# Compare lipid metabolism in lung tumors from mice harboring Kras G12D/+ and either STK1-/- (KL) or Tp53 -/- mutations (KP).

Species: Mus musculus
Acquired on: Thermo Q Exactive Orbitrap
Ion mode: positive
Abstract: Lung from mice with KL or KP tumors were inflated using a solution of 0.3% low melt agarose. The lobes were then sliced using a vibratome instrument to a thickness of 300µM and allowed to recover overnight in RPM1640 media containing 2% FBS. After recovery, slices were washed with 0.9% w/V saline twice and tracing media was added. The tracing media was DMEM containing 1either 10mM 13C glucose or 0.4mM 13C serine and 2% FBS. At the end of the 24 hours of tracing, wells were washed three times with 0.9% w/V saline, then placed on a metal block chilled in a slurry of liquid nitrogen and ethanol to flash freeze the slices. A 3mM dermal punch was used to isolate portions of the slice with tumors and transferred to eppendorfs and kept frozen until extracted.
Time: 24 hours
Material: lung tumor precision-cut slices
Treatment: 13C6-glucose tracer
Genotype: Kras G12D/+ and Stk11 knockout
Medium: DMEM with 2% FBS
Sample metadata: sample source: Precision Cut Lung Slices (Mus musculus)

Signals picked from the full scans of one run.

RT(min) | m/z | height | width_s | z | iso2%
8.12 | 974.958 | 7.1e5 | 4 | 2 | -
8.13 | 696.353 | 3.5e6 | 6 | - | -
8.13 | 656.808 | 7.1e5 | 5 | 2 | -
8.14 | 704.450 | 1.3e6 | 8 | 1 | -
8.14 | 588.366 | 9.3e5 | 12 | 1 | -
8.14 | 674.439 | 7.5e5 | 7 | 1 | -
8.14 | 716.531 | 3.5e6 | 5 | 1 | 13
8.14 | 721.486 | 2.7e6 | 5 | 1 | 17
8.14 | 844.534 | 1.4e6 | 51 | 1 | -
8.14 | 878.539 | 7.8e5 | 10 | 1 | -
8.15 | 686.439 | 4.3e6 | 6 | 1 | 9
8.17 | 678.471 | 1.2e6 | 8 | 1 | -
8.17 | 716.450 | 8.1e5 | 14 | - | -
8.18 | 608.393 | 2.9e6 | 6 | 1 | 7
8.19 | 622.408 | 6.4e6 | 7 | 1 | 8
8.19 | 676.417 | 1.0e6 | 7 | 1 | -
8.20 | 625.418 | 8.9e5 | 7 | 1 | 15
8.21 | 651.444 | 1.9e6 | 6 | 1 | 14
8.21 | 756.481 | 1.2e6 | 6 | 1 | 8
8.21 | 646.489 | 1.2e6 | 5 | 1 | 11
8.21 | 632.429 | 8.0e5 | 6 | 1 | -
8.23 | 676.455 | 1.7e6 | 7 | 1 | -
8.27 | 688.455 | 1.3e6 | 7 | 1 | -
8.28 | 580.361 | 1.4e6 | 6 | 1 | 7
8.28 | 860.529 | 1.1e6 | 40 | 1 | -
8.29 | 718.465 | 8.4e5 | 6 | 1 | 13
8.30 | 562.326 | 2.4e6 | 6 | 1 | 8
8.30 | 862.544 | 2.3e6 | 10 | 1 | 14
8.30 | 1230.834 | 8.6e5 | 5 | 1 | 39
8.30 | 707.470 | 8.6e5 | 9 | 1 | -
8.30 | 646.443 | 8.3e5 | 5 | 1 | -
8.30 | 884.528 | 7.8e5 | 33 | 1 | -
8.31 | 1047.734 | 7.8e6 | 4 | 1 | 20
8.31 | 549.362 | 2.8e6 | 6 | 1 | 8
8.31 | 702.514 | 2.3e6 | 6 | 1 | 15
8.31 | 729.647 | 1.5e6 | 4 | 1 | 13
8.31 | 1069.716 | 1.2e6 | 4 | 1 | 25
8.31 | 583.419 | 8.2e5 | 5 | 1 | -
8.33 | 602.381 | 8.8e5 | 6 | 1 | -
8.34 | 831.555 | 8.3e5 | 9 | 1 | -
